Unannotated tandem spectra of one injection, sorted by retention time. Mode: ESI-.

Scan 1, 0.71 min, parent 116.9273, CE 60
99.9244 100
116.9273 18
100.9245 9

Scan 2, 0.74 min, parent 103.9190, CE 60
103.9189 100
87.9238 73
91.9396 5
54.9007 4

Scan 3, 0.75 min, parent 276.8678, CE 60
92.3438 100
166.5825 86
233.4263 83
207.9983 80
104.3474 78
73.7566 72
71.0814 70
66.1826 69

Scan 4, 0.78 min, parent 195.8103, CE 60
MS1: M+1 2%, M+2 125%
103.9189 100
61.9869 19

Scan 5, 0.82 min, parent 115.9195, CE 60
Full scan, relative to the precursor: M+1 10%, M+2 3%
99.9244 100
115.9193 2

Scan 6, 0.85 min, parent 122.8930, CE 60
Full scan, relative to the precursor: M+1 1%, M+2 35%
87.9238 100
92.3420 52
62.5188 15
101.6510 15

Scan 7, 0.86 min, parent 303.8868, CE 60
92.3445 100
102.9035 100
149.6483 92
111.5191 91
102.2611 91
71.6840 90
64.8256 85
86.3060 82
71.5237 78
53.7875 76

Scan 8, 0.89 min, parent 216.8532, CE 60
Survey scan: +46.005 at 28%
124.8900 100
61.9869 97
99.9244 62
116.9272 6
91.0550 3
66.0078 3

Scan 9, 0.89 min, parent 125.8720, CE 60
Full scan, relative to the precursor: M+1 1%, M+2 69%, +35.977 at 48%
50.4623 100

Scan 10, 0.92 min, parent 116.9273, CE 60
99.9244 100
116.9273 16
100.9245 8

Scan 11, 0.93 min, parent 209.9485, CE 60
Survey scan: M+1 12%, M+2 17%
61.9869 100

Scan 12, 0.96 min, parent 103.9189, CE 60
103.9188 100
87.9239 63
92.3433 13
77.2322 9
53.1866 8
80.2790 7
67.6051 7
56.3251 7
63.3697 7

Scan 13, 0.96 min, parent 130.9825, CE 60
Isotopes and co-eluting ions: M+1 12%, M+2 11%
74.9923 100
61.9869 45
102.9874 17
75.9931 11
58.9973 4
103.9877 3
121.9286 3
112.9556 2
101.9567 2
62.0498 2

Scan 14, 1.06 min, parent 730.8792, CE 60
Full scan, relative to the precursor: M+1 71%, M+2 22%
102.9873 100
130.9822 38
481.7849 24
103.9875 24
311.8226 23
314.7522 21
86.1061 21
64.9690 20

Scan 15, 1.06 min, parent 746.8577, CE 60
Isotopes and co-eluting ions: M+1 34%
102.9872 100
130.9824 25
173.0030 20
723.9917 18
213.8210 17
215.7827 16

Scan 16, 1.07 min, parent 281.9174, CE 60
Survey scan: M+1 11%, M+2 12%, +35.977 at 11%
61.9869 100
94.9554 5
126.1167 4
81.2841 4
53.2731 4
52.0953 3

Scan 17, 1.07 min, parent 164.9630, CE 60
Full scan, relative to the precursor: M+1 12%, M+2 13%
61.9869 100
136.9387 24
96.9584 12
92.3451 4
51.7867 3
50.3050 2

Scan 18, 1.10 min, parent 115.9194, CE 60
99.9245 100
92.3429 15
102.9877 6
58.8395 4
72.6227 4
96.5925 4
108.2770 4
63.8470 3
51.1856 3

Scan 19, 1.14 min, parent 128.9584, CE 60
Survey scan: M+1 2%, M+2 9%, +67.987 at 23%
61.9869 100
97.3166 3
55.9918 2
76.2925 2
52.6271 2
72.8127 2

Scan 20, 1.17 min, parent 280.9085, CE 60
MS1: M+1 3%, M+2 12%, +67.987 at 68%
61.9870 100
92.3445 19
55.7748 16
221.0056 15
73.5746 14
90.3223 14
77.3023 14
102.2151 13
102.2240 13
67.5272 12

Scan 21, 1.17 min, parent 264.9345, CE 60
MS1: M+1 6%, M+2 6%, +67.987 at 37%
61.9870 100
180.8777 26
106.9953 24
154.8184 23
61.0158 21
50.0528 18

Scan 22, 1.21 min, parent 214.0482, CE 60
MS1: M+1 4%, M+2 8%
78.9576 100
61.9868 17
144.0074 4

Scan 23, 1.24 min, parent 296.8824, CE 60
99.0878 100
50.9416 97
194.1945 94
71.0126 87

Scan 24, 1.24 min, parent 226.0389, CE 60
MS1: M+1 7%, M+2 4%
80.9637 100
79.9558 13
92.9194 3
189.2103 2
83.0578 2

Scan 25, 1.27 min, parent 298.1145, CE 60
78.9575 100
166.0111 83
79.9558 73
207.0078 66
89.8899 63
119.0642 61
62.0776 55
51.0671 52
64.9687 51

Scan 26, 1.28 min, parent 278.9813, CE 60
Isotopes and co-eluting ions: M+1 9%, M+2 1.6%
92.3429 100
106.1709 98
139.8668 76
53.7472 76
79.5702 74
147.3702 73
53.0320 70

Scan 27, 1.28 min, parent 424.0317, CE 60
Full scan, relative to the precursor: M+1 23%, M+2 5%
92.3442 100
59.8298 58
278.9901 55
90.4526 49
306.1775 45
67.1385 38

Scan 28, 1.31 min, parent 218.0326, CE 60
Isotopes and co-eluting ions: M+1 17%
176.8813 100
121.8364 97
117.0277 96
128.8774 96
173.0612 94
78.8823 93
117.9147 91
94.8789 91
196.0777 90
194.1026 90

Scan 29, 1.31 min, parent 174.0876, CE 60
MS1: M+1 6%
131.0816 100
109.8519 6
127.8912 6
149.0781 6
88.9266 5

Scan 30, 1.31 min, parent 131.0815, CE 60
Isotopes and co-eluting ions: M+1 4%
92.3423 100
131.0818 96
91.0317 72
71.2322 67
105.3038 65
71.6370 64

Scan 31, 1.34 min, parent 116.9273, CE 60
99.9244 100
116.9272 15
100.9245 10

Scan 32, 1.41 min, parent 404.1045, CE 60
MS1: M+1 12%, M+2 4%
61.9869 100

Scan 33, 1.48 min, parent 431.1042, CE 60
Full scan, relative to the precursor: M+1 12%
122.8928 100
88.9866 99
60.9917 95
274.3048 61
100.1114 51
61.9867 48
274.2182 46

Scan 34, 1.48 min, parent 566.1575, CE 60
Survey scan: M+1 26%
61.9870 100

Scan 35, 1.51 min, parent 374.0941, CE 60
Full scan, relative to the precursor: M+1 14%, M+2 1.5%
61.9870 100

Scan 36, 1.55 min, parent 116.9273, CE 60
99.9244 100
116.9272 15
100.9245 9

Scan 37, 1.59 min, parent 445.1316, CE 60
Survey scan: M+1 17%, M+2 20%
61.9869 100
304.8157 4
188.0904 4
96.9838 4
92.9725 4

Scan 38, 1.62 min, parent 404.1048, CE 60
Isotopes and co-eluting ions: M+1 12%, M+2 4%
61.9869 100

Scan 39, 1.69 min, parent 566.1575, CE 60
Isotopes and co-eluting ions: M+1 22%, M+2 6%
61.9869 100
86.9671 11
248.1664 10
374.9598 9
151.9253 9
140.0000 8
137.8615 8

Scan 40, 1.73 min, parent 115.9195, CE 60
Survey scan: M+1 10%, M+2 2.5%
99.9244 100
97.9303 3

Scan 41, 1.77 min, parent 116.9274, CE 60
99.9244 100
116.9272 14
100.9245 9

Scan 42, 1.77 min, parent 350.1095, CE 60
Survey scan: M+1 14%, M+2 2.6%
99.9241 100
87.9236 77
92.3427 69
183.2940 63
75.7995 61

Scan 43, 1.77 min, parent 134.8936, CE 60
92.3447 100
73.6584 71
52.0462 69
78.4922 68
75.8710 65
50.5352 60

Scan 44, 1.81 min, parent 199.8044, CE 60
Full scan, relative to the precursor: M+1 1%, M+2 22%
61.9870 100
114.9502 63
158.0648 11

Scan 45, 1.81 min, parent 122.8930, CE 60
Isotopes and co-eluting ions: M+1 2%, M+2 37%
87.9237 100
120.1554 27
82.0507 22
62.9868 19

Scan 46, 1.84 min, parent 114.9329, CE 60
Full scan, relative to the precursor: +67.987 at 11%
97.9299 100
99.9244 68
114.9326 31
106.1853 5
52.1115 4
54.4169 4
60.2802 4
54.2595 3

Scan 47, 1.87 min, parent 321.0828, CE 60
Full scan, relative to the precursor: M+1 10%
92.3435 100
118.9649 73
160.6455 72
136.5910 68
93.6408 67
57.2756 55
71.8050 54
55.5452 50

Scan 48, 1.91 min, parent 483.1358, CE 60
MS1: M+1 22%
59.0125 100
433.2083 92
140.9492 90
278.1735 87
82.9887 86
158.1122 84

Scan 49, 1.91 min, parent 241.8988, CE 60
103.9189 100
61.9869 19

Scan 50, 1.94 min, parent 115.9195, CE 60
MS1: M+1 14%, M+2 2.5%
99.9244 100

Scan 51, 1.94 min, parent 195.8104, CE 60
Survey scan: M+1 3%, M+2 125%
103.9189 100
61.9869 21

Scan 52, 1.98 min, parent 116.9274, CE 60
99.9245 100
116.9273 16
100.9246 8

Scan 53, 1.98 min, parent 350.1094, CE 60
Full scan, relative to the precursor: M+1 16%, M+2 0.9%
99.9243 100
93.0320 68
101.2360 68
181.7199 62
65.3728 58
90.6105 57
52.4041 49

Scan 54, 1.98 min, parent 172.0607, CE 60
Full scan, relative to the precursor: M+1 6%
99.9244 100
98.1463 56
92.3431 52
135.5099 51
160.2896 44
67.0170 41
110.2241 41
74.5374 39
50.6562 39
100.3630 39

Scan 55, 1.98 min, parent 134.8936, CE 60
120.0984 100
50.0276 97
64.8956 97
67.0431 94

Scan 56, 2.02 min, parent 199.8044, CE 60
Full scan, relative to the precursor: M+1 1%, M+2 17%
61.9869 100
114.9507 59
138.8858 18
186.1093 13

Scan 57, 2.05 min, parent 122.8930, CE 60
87.9238 100
69.4050 27
74.3377 22
59.9845 20

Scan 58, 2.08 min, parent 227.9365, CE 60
99.9243 100
61.9869 70
93.1330 69
50.6622 65
106.5667 64

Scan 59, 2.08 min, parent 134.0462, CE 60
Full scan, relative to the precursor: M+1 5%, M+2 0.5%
107.0349 100
92.0240 54
134.0461 49
65.0130 19
68.0239 8
108.0383 4
66.0082 2

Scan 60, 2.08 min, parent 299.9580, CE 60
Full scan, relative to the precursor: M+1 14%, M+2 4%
92.3443 100
258.5841 73
189.3796 67
65.3993 66
265.7701 65
94.0225 61
150.6900 61
149.2754 59

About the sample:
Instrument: Thermo Q Exactive Orbitrap
Preparation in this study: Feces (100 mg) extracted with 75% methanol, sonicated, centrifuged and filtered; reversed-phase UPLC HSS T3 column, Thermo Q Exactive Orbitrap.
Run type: pooled QC
This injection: chromatography: Reversed phase; ACQUITY UPLC HSS T3 (100 x 2.1mm, 1.8um); material: Feces; duration: 2 weeks
Data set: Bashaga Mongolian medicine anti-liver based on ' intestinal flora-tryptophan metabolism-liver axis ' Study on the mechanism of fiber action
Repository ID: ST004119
